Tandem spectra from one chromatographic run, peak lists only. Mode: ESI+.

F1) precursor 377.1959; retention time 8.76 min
107.085 18 | 183.117 18 | 211.148 20 | 225.128 22 | 229.124 18 |
239.144 19 | 243.137 18 | 257.117 21 | 257.154 19 | 271.136 23 |
271.168 29 | 281.154 21 | 285.148 24 | 299.164 42 | 313.179 18 |
317.138 21 | 317.175 23 | 327.160 32 | 345.133 19 | 345.170 34 |
359.185 23 | 377.196 100

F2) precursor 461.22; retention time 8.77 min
93.070 36 | 95.049 86 | 95.086 92 | 107.086 57 | 109.065 77 |
109.101 74 | 119.086 68 | 121.065 62 | 121.101 68 | 123.081 36 |
133.101 67 | 147.080 65 | 149.096 67 | 159.081 61 | 159.117 65 |
161.096 63 | 213.129 61 | 215.108 68 | 323.165 55 | 429.236 38 |
443.205 73 | 447.350 100

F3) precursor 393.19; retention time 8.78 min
131.086 14 | 163.075 14 | 171.117 15 | 187.112 17 | 201.091 15 |
213.127 24 | 227.107 17 | 227.143 16 | 241.123 21 | 245.117 14 |
255.138 24 | 269.153 18 | 273.149 20 | 283.133 18 | 301.143 31 |
315.159 31 | 319.153 16 | 333.171 20 | 343.154 17 | 361.165 30 |
375.179 17 | 393.190 100

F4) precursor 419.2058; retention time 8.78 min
81.070 10 | 95.086 9 | 105.070 9 | 107.086 10 | 109.101 8 |
119.085 9 | 133.102 10 | 135.081 8 | 145.102 11 | 171.117 8 |
239.143 9 | 267.138 9 | 281.117 9 | 281.153 13 | 299.164 9 |
327.160 10 | 341.175 14 | 369.170 10 | 387.142 11 | 387.186 15 |
401.196 11 | 419.207 100

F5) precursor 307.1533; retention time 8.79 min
105.070 13 | 119.086 19 | 121.101 28 | 133.101 16 | 145.102 17 |
159.117 21 | 161.096 15 | 173.096 15 | 175.112 15 | 187.112 27 |
201.128 15 | 203.144 13 | 215.107 19 | 229.122 27 | 243.138 14 |
247.133 32 | 257.117 17 | 275.128 31 | 289.143 18 | 289.180 24 |
293.137 14 | 307.153 100

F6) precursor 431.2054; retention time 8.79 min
81.070 7 | 93.070 9 | 95.049 6 | 95.086 10 | 105.070 9 |
107.086 8 | 109.065 10 | 119.086 7 | 121.101 9 | 131.085 8 |
157.102 9 | 159.081 4 | 159.117 4 | 211.113 6 | 241.123 7 |
293.153 7 | 353.175 9 | 353.213 4 | 371.186 8 | 399.179 12 |
413.195 10 | 431.206 100

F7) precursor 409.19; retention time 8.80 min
109.065 15 | 109.101 17 | 133.101 17 | 157.102 17 | 171.117 17 |
211.112 18 | 215.107 23 | 217.123 15 | 229.123 23 | 257.117 20 |
257.154 19 | 271.133 17 | 285.113 16 | 285.149 19 | 289.143 17 |
299.128 25 | 317.139 26 | 327.160 15 | 331.154 22 | 373.164 16 |
377.159 19 | 409.188 100

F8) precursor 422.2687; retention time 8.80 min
93.070 50 | 119.086 57 | 157.102 56 | 173.096 58 | 215.108 52 |
225.128 53 | 229.123 54 | 243.139 69 | 267.138 59 | 271.132 49 |
285.112 50 | 285.148 86 | 299.128 61 | 313.144 100 | 327.161 51 |
331.154 51 | 345.170 94 | 355.247 47 | 363.180 50 | 373.165 69 |
391.137 49 | 391.175 60

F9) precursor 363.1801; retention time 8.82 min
95.086 14 | 107.086 17 | 119.086 17 | 133.102 19 | 161.096 14 |
211.112 14 | 215.107 19 | 225.129 19 | 229.123 19 | 243.139 17 |
257.118 15 | 257.154 14 | 271.133 17 | 271.168 19 | 285.149 23 |
285.184 15 | 303.159 20 | 313.143 18 | 331.154 29 | 345.170 25 |
345.207 20 | 363.179 100

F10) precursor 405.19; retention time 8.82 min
81.070 7 | 93.070 7 | 105.070 7 | 107.086 7 | 119.086 9 |
121.101 7 | 131.086 7 | 145.101 8 | 203.107 7 | 267.138 10 |
281.154 7 | 285.149 8 | 295.132 7 | 299.163 7 | 313.143 7 |
313.180 7 | 327.159 10 | 345.170 7 | 355.154 10 | 373.164 11 |
387.179 7 | 405.190 100

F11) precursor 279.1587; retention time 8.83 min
107.086 8 | 119.086 11 | 131.086 11 | 133.101 9 | 145.102 11 |
159.081 13 | 159.117 22 | 161.096 10 | 163.075 11 | 173.133 16 |
177.091 10 | 187.112 12 | 201.127 19 | 205.086 8 | 205.123 12 |
219.106 9 | 219.138 100 | 229.123 11 | 233.153 9 | 247.133 20 |
261.148 14 | 279.158 91

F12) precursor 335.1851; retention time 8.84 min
95.086 20 | 119.086 21 | 145.101 21 | 159.117 21 | 161.097 23 |
173.096 25 | 187.111 23 | 201.128 21 | 211.148 21 | 215.107 27 |
229.123 22 | 229.159 22 | 243.102 23 | 257.154 45 | 275.128 31 |
275.161 26 | 285.149 35 | 289.180 33 | 303.122 24 | 303.159 37 |
317.175 35 | 335.184 100

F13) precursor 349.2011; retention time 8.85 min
107.086 22 | 173.096 25 | 183.117 26 | 193.086 41 | 197.133 25 |
203.107 43 | 211.148 36 | 219.102 49 | 221.117 42 | 229.123 46 |
247.097 31 | 257.154 90 | 261.149 24 | 265.107 25 | 269.190 26 |
271.169 28 | 275.164 40 | 285.185 48 | 303.195 24 | 313.179 33 |
331.191 63 | 349.201 100

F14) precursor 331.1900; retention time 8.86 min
105.070 14 | 143.085 15 | 157.102 15 | 169.101 16 | 171.116 15 |
183.117 18 | 185.096 23 | 197.132 15 | 203.106 17 | 211.113 16 |
211.148 14 | 217.122 15 | 229.123 19 | 231.103 15 | 239.143 14 |
257.154 19 | 263.128 17 | 271.132 28 | 271.168 19 | 285.185 23 |
313.180 42 | 331.190 100

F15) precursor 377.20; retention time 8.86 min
119.086 18 | 121.101 18 | 135.081 16 | 157.101 16 | 171.117 16 |
183.117 16 | 197.133 16 | 222.982 15 | 239.143 16 | 243.138 17 |
257.154 21 | 271.167 19 | 281.153 15 | 285.148 16 | 299.163 27 |
303.897 24 | 317.175 18 | 327.159 28 | 331.190 19 | 345.170 34 |
359.186 25 | 377.195 100

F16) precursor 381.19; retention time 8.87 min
107.086 14 | 159.117 13 | 173.096 13 | 187.112 13 | 201.091 12 |
215.107 13 | 229.122 23 | 243.101 13 | 243.137 14 | 247.133 13 |
257.119 22 | 261.149 13 | 271.133 13 | 275.128 26 | 285.149 12 |
289.144 19 | 303.159 18 | 307.152 12 | 317.139 12 | 331.155 14 |
349.164 23 | 381.194 100

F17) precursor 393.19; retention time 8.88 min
105.070 16 | 145.102 16 | 157.102 20 | 171.117 16 | 173.096 16 |
175.075 21 | 199.112 16 | 203.107 16 | 213.127 19 | 218.130 20 |
241.123 20 | 255.138 26 | 273.148 21 | 297.148 18 | 301.144 25 |
315.158 26 | 333.169 19 | 343.154 22 | 347.186 15 | 361.165 25 |
375.179 22 | 393.190 100

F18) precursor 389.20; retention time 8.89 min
93.070 7 | 95.086 8 | 105.070 7 | 107.085 8 | 119.085 8 |
133.101 8 | 145.102 8 | 157.101 9 | 183.117 7 | 251.143 7 |
269.154 11 | 283.169 8 | 297.148 10 | 311.164 13 | 329.175 12 |
339.160 8 | 353.174 8 | 357.132 9 | 357.171 13 | 371.182 12 |
371.223 8 | 389.195 100

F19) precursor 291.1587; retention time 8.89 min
99.081 61 | 119.086 16 | 133.065 18 | 151.076 29 | 161.060 49 |
167.070 24 | 171.117 26 | 185.096 17 | 185.132 17 | 193.086 91 |
199.112 16 | 213.127 18 | 217.087 17 | 217.122 20 | 231.102 23 |
231.138 38 | 243.252 20 | 259.096 29 | 259.131 18 | 273.149 20 |
273.182 22 | 291.159 100

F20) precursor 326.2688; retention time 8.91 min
80.050 12 | 81.070 9 | 82.065 37 | 93.070 9 | 94.065 12 |
95.086 6 | 97.101 7 | 110.060 21 | 112.076 10 | 119.086 6 |
167.071 6 | 181.159 38 | 197.081 24 | 198.084 31 | 234.120 10 |
249.149 6 | 277.144 8 | 290.248 10 | 291.159 6 | 294.143 14 |
308.258 100 | 309.169 8

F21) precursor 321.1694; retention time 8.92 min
119.086 22 | 133.101 26 | 145.101 19 | 159.117 22 | 171.117 18 |
173.096 19 | 187.112 26 | 187.149 19 | 201.092 20 | 201.127 27 |
215.108 20 | 215.144 21 | 229.087 21 | 229.123 29 | 243.138 31 |
247.133 18 | 261.149 30 | 271.133 18 | 275.163 21 | 289.143 32 |
303.159 28 | 321.168 100

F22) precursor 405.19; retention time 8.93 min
81.070 8 | 91.054 8 | 93.070 8 | 107.086 9 | 121.102 8 |
145.101 8 | 159.117 7 | 183.117 7 | 209.133 7 | 225.128 8 |
229.122 7 | 267.138 8 | 281.154 8 | 295.133 10 | 309.148 8 |
313.143 12 | 327.159 10 | 327.195 7 | 345.170 12 | 373.165 12 |
387.177 11 | 405.189 100

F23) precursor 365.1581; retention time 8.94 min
81.070 7 | 107.086 7 | 119.086 7 | 145.101 9 | 159.117 9 |
161.096 8 | 171.116 7 | 173.096 8 | 187.112 7 | 199.112 9 |
227.107 8 | 241.159 7 | 245.117 11 | 273.111 9 | 273.148 9 |
287.164 13 | 305.138 8 | 305.169 8 | 315.159 9 | 333.169 14 |
347.185 11 | 365.157 100

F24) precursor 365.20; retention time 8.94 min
107.086 48 | 109.065 48 | 145.101 43 | 157.101 46 | 171.117 55 |
185.096 45 | 185.132 46 | 199.112 56 | 227.143 54 | 245.117 45 |
245.154 43 | 255.138 49 | 259.133 55 | 259.169 47 | 269.153 45 |
273.148 47 | 287.164 73 | 315.159 55 | 333.131 51 | 333.169 91 |
347.185 56 | 365.195 100

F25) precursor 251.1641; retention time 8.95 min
81.070 30 | 93.070 35 | 95.086 18 | 107.086 30 | 109.101 29 |
121.101 21 | 131.086 26 | 135.081 26 | 145.101 23 | 147.117 22 |
149.096 33 | 149.133 57 | 159.117 29 | 173.133 100 | 177.091 21 |
177.128 47 | 191.107 45 | 191.143 51 | 219.102 18 | 219.138 49 |
233.154 30 | 251.164 84

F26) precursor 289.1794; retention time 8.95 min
105.070 10 | 109.065 14 | 119.086 10 | 121.101 13 | 133.101 10 |
145.101 13 | 149.060 46 | 149.097 11 | 151.076 31 | 161.133 11 |
171.117 12 | 173.096 10 | 187.112 18 | 189.128 17 | 191.107 16 |
207.138 16 | 211.113 10 | 215.107 12 | 229.123 23 | 229.158 16 |
271.169 53 | 289.180 100

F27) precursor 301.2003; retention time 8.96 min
81.070 17 | 93.070 20 | 95.086 20 | 105.070 11 | 107.086 19 |
109.101 39 | 121.101 12 | 127.075 9 | 133.101 10 | 135.080 9 |
145.101 9 | 147.117 15 | 149.133 83 | 159.117 21 | 163.148 16 |
173.133 100 | 177.128 28 | 191.143 38 | 201.128 12 | 219.138 32 |
233.154 8 | 251.164 71

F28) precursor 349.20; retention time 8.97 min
107.086 38 | 121.102 34 | 145.101 31 | 151.076 32 | 159.117 36 |
161.096 31 | 171.117 33 | 183.117 35 | 187.112 31 | 197.133 31 |
229.123 48 | 243.138 33 | 257.117 34 | 271.133 42 | 271.170 36 |
285.184 34 | 289.143 39 | 303.195 32 | 317.138 40 | 317.175 37 |
331.190 51 | 349.200 100

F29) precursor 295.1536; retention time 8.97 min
133.102 7 | 147.117 6 | 157.101 12 | 159.117 10 | 161.096 6 |
174.104 8 | 175.112 16 | 185.097 6 | 189.128 25 | 193.123 17 |
197.081 14 | 202.099 8 | 203.107 14 | 217.123 34 | 221.117 5 |
231.102 6 | 235.133 65 | 245.118 9 | 249.149 100 | 263.128 61 |
277.143 19 | 295.153 49

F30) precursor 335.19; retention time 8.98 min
107.086 57 | 119.086 56 | 159.081 53 | 171.117 54 | 173.096 58 |
187.112 60 | 197.096 55 | 201.128 50 | 215.108 57 | 215.143 59 |
229.123 53 | 243.102 57 | 243.139 60 | 257.154 85 | 271.169 54 |
275.128 74 | 275.163 100 | 289.180 61 | 303.123 69 | 303.159 92 |
317.138 51 | 317.174 77

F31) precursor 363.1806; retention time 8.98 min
81.070 35 | 84.081 32 | 95.086 20 | 98.096 14 | 107.085 14 |
135.080 16 | 157.101 15 | 187.112 15 | 201.127 14 | 225.128 16 |
229.124 14 | 243.139 18 | 271.133 19 | 285.148 28 | 303.158 17 |
313.179 15 | 317.175 16 | 331.154 28 | 331.191 15 | 345.170 28 |
345.207 19 | 363.179 100

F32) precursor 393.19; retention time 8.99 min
119.086 18 | 157.101 13 | 171.117 16 | 199.112 13 | 213.128 13 |
223.112 14 | 227.107 14 | 227.143 15 | 237.127 13 | 241.122 14 |
255.139 23 | 273.148 13 | 283.132 15 | 287.164 16 | 297.147 13 |
301.144 21 | 315.159 23 | 333.170 19 | 343.154 16 | 361.166 25 |
375.180 15 | 393.190 100

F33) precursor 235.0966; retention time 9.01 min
91.054 7 | 105.070 7 | 119.086 8 | 129.070 16 | 131.086 4 |
133.065 31 | 147.081 41 | 157.065 10 | 161.060 16 | 161.096 5 |
175.076 100 | 175.111 9 | 185.060 12 | 189.091 8 | 193.086 5 |
203.070 21 | 203.106 5 | 207.101 9 | 235.096 8

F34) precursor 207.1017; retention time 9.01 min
91.054 4 | 105.070 9 | 115.964 3 | 119.086 10 | 121.101 3 |
123.080 3 | 129.070 2 | 133.065 17 | 133.101 5 | 147.081 55 |
147.117 8 | 149.097 3 | 161.096 4 | 161.133 4 | 165.091 4 |
165.128 4 | 175.076 12 | 175.112 2 | 179.107 3 | 189.091 3 |
189.128 5 | 207.102 100

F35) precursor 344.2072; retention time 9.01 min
93.070 12 | 95.086 12 | 97.065 8 | 113.096 27 | 121.102 9 |
133.101 8 | 155.107 100 | 175.112 8 | 187.112 7 | 189.128 11 |
207.102 9 | 217.124 10 | 235.132 7 | 245.117 11 | 249.149 25 |
263.128 11 | 267.122 21 | 295.153 9 | 303.158 11 | 309.171 7 |
312.164 10 | 327.181 10

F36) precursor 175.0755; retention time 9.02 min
79.055 3 | 81.070 3 | 91.055 21 | 92.950 4 | 93.070 3 |
95.086 3 | 105.070 28 | 117.070 5 | 119.049 4 | 119.086 36 |
129.070 18 | 131.086 12 | 133.065 45 | 133.101 33 | 142.079 3 |
147.081 59 | 147.117 15 | 151.939 6 | 157.065 5 | 157.101 5 |
160.089 4 | 175.076 100

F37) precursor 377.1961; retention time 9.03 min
105.070 15 | 107.086 16 | 119.086 21 | 121.101 15 | 145.101 15 |
161.096 15 | 183.118 18 | 225.128 19 | 229.123 17 | 239.143 18 |
257.117 15 | 257.154 22 | 271.133 17 | 281.153 16 | 285.149 24 |
299.164 35 | 317.139 19 | 327.159 20 | 331.190 15 | 345.167 32 |
359.186 30 | 377.196 100

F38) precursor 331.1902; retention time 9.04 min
99.044 23 | 119.086 13 | 123.081 10 | 133.102 11 | 157.102 12 |
171.117 10 | 183.117 12 | 187.112 11 | 197.133 10 | 211.112 12 |
225.128 10 | 225.165 10 | 229.123 9 | 243.138 10 | 253.159 10 |
257.117 11 | 271.133 14 | 271.168 13 | 285.185 14 | 299.129 11 |
313.179 26 | 331.190 100

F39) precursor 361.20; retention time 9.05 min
95.086 21 | 107.086 19 | 133.102 18 | 171.117 19 | 195.117 18 |
213.127 22 | 227.107 22 | 241.123 29 | 241.159 20 | 255.139 20 |
269.122 25 | 269.154 21 | 283.170 31 | 287.164 17 | 301.143 27 |
301.180 32 | 311.163 24 | 329.138 32 | 329.175 35 | 343.154 22 |
343.192 27 | 361.201 100

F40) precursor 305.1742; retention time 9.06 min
121.101 58 | 123.080 14 | 125.060 12 | 137.060 12 | 145.101 15 |
157.101 12 | 159.117 13 | 161.096 12 | 165.055 31 | 167.070 11 |
171.117 14 | 173.133 15 | 179.071 12 | 193.086 24 | 199.112 11 |
201.128 14 | 207.102 29 | 245.117 13 | 245.154 20 | 259.169 14 |
287.164 100 | 305.174 72

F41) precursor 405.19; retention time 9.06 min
81.070 8 | 91.054 7 | 95.086 7 | 105.070 10 | 119.086 9 |
121.102 7 | 133.101 8 | 173.096 8 | 199.112 7 | 211.113 7 |
217.123 7 | 239.144 7 | 267.139 8 | 285.149 8 | 295.134 7 |
309.148 7 | 313.143 10 | 327.159 12 | 345.171 9 | 373.165 10 |
387.217 8 | 405.189 100

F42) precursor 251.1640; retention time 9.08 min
81.070 20 | 93.070 26 | 95.086 22 | 107.086 32 | 115.075 19 |
121.101 27 | 131.086 24 | 133.101 21 | 135.117 25 | 145.101 24 |
149.096 60 | 149.133 46 | 159.117 30 | 163.112 21 | 173.133 100 |
177.128 30 | 177.163 19 | 191.107 32 | 191.143 58 | 219.138 43 |
233.153 22 | 251.164 78

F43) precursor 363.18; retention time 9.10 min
81.070 15 | 107.086 12 | 129.055 41 | 133.101 12 | 159.117 13 |
187.111 13 | 215.106 16 | 229.122 14 | 243.138 18 | 257.153 14 |
271.133 15 | 271.167 15 | 275.128 15 | 285.148 19 | 285.184 13 |
289.143 14 | 303.158 13 | 331.153 19 | 331.191 27 | 345.171 15 |
345.204 13 | 363.178 100

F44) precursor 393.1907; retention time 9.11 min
109.065 13 | 119.086 17 | 145.101 15 | 157.101 15 | 161.096 13 |
171.117 16 | 199.112 13 | 241.123 19 | 255.138 16 | 273.149 18 |
283.132 15 | 287.164 14 | 297.148 17 | 301.144 17 | 315.159 20 |
329.137 13 | 329.175 14 | 333.170 15 | 343.154 13 | 361.164 21 |
375.179 16 | 393.189 100

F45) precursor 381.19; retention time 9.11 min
81.070 69 | 105.070 69 | 107.086 66 | 109.065 68 | 109.102 71 |
119.086 70 | 159.080 74 | 161.097 84 | 171.117 68 | 183.117 65 |
201.127 70 | 215.107 72 | 225.128 64 | 229.123 86 | 243.137 99 |
261.148 67 | 271.133 85 | 285.149 68 | 289.143 100 | 303.159 82 |
331.154 82 | 349.166 90

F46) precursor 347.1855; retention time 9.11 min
107.086 10 | 157.101 13 | 159.117 18 | 171.117 15 | 183.117 21 |
185.096 16 | 185.133 10 | 187.112 11 | 199.112 13 | 213.128 13 |
227.143 10 | 231.101 10 | 239.179 12 | 255.174 31 | 257.190 12 |
269.154 13 | 283.169 25 | 287.164 11 | 301.179 34 | 315.159 19 |
329.174 18 | 347.186 100

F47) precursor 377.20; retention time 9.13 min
81.070 16 | 105.070 18 | 119.086 19 | 133.102 16 | 157.102 16 |
211.113 18 | 229.123 17 | 239.144 20 | 257.118 17 | 257.153 21 |
271.169 17 | 281.155 23 | 285.149 23 | 299.164 28 | 313.180 21 |
317.138 17 | 317.175 27 | 327.159 20 | 345.133 19 | 345.171 34 |
359.186 23 | 377.195 100

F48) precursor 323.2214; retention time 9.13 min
79.054 25 | 81.070 29 | 91.054 41 | 93.070 34 | 95.086 22 |
105.070 35 | 107.086 31 | 119.086 39 | 121.101 66 | 131.086 34 |
133.101 100 | 135.117 44 | 145.101 30 | 147.117 74 | 157.101 18 |
171.117 30 | 189.164 16 | 203.180 22 | 213.164 93 | 231.174 85 |
305.210 15 | 323.221 57

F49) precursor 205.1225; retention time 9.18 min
105.070 3 | 107.086 3 | 113.963 3 | 117.070 2 | 119.086 4 |
131.086 4 | 131.974 2 | 135.081 6 | 145.065 2 | 145.101 9 |
149.096 3 | 149.133 4 | 159.117 9 | 161.096 3 | 163.112 11 |
172.088 10 | 173.096 3 | 175.112 3 | 177.091 2 | 177.128 11 |
187.112 22 | 205.123 100

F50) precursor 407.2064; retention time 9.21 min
107.086 13 | 109.065 11 | 119.086 12 | 133.101 13 | 157.102 11 |
227.107 14 | 227.144 11 | 241.122 11 | 255.102 12 | 255.138 13 |
269.154 12 | 283.134 14 | 287.127 12 | 297.148 12 | 311.163 11 |
315.159 13 | 329.175 12 | 357.170 14 | 366.169 29 | 375.142 12 |
375.182 16 | 407.207 100

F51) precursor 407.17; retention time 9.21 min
95.086 6 | 107.086 8 | 119.086 6 | 121.101 6 | 133.101 7 |
177.091 6 | 213.128 6 | 241.123 6 | 255.138 6 | 269.153 9 |
283.133 6 | 287.165 7 | 297.148 7 | 315.123 6 | 315.159 8 |
329.175 11 | 347.187 6 | 357.170 10 | 366.170 18 | 375.182 8 |
384.181 6 | 407.168 100

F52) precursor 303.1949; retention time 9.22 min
105.070 20 | 119.086 29 | 145.101 22 | 157.101 25 | 159.117 21 |
169.101 25 | 183.117 28 | 197.133 22 | 201.127 20 | 211.112 23 |
213.128 30 | 215.107 20 | 215.143 23 | 225.129 27 | 229.123 22 |
243.102 23 | 243.138 56 | 245.154 41 | 257.154 24 | 285.148 37 |
285.185 39 | 303.195 100

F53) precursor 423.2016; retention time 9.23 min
95.086 18 | 105.070 20 | 109.065 17 | 109.101 19 | 119.085 23 |
121.101 23 | 133.101 18 | 135.081 16 | 203.107 18 | 215.107 16 |
225.128 17 | 253.122 21 | 267.138 17 | 271.133 22 | 285.148 25 |
299.127 18 | 313.143 26 | 331.154 18 | 345.171 18 | 387.179 16 |
391.172 25 | 423.207 100

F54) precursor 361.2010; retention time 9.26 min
81.070 19 | 107.086 24 | 119.086 21 | 135.080 18 | 157.102 20 |
159.117 19 | 171.117 20 | 227.107 20 | 241.159 19 | 255.138 22 |
269.153 18 | 283.133 24 | 283.169 29 | 287.164 22 | 301.143 31 |
301.180 29 | 311.163 26 | 315.196 25 | 329.137 21 | 329.175 48 |
343.191 41 | 361.201 100

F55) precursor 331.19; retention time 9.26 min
79.054 23 | 81.070 27 | 91.054 37 | 93.070 28 | 105.070 39 |
107.085 21 | 119.086 27 | 131.086 33 | 133.101 27 | 143.086 23 |
145.101 32 | 157.102 19 | 159.118 20 | 169.101 19 | 171.117 27 |
173.133 22 | 183.117 25 | 271.133 25 | 271.168 19 | 285.184 20 |
313.179 40 | 331.190 100

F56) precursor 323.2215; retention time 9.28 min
79.054 18 | 81.070 24 | 91.054 38 | 93.070 26 | 95.085 18 |
99.080 13 | 105.070 36 | 107.085 21 | 119.085 38 | 121.101 52 |
131.085 33 | 133.101 100 | 135.117 34 | 145.101 30 | 147.117 69 |
157.101 17 | 171.117 29 | 189.163 11 | 203.179 21 | 213.164 79 |
231.174 78 | 323.221 36

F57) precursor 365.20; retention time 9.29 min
81.070 27 | 93.070 26 | 105.070 26 | 119.085 29 | 121.101 26 |
131.086 28 | 133.101 34 | 157.102 36 | 171.117 34 | 185.096 29 |
185.133 33 | 213.128 29 | 227.107 28 | 227.143 28 | 259.171 24 |
269.153 27 | 287.164 33 | 291.122 27 | 305.139 25 | 333.169 41 |
347.189 28 | 365.195 100

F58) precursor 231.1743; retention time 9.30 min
79.054 3 | 81.070 4 | 91.054 11 | 93.070 4 | 95.086 4 |
105.070 19 | 117.070 6 | 119.086 9 | 121.101 7 | 131.086 15 |
133.101 25 | 135.117 4 | 143.086 4 | 145.101 12 | 147.117 31 |
157.101 7 | 171.117 12 | 185.133 5 | 187.148 6 | 203.180 3 |
213.164 52 | 231.174 100

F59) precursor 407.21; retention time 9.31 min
81.070 53 | 95.086 57 | 107.086 56 | 109.065 56 | 119.086 64 |
121.101 60 | 123.081 51 | 199.112 52 | 251.143 53 | 255.139 50 |
269.117 57 | 269.152 78 | 283.133 53 | 287.164 52 | 297.148 74 |
311.163 56 | 315.160 53 | 329.139 54 | 329.175 63 | 357.170 54 |
375.141 58 | 375.181 100

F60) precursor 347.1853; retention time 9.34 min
95.086 13 | 107.085 19 | 119.085 14 | 145.101 15 | 157.101 15 |
171.117 14 | 185.132 14 | 199.112 13 | 209.133 13 | 213.127 14 |
227.107 14 | 227.144 14 | 255.139 19 | 269.154 20 | 283.168 13 |
287.164 22 | 301.180 17 | 315.158 20 | 315.196 14 | 329.175 25 |
329.212 13 | 347.185 100

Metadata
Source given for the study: environmental samples
MS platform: Q Exactive
Sample: material: seawater dissolved organic matter; method: C18 reverse phase, positive ESI, Q Exactive; latitude and longitude as deposited: 34.85 N, 121.43 W; extract: PPL solid-phase extraction, methanol elution
Project: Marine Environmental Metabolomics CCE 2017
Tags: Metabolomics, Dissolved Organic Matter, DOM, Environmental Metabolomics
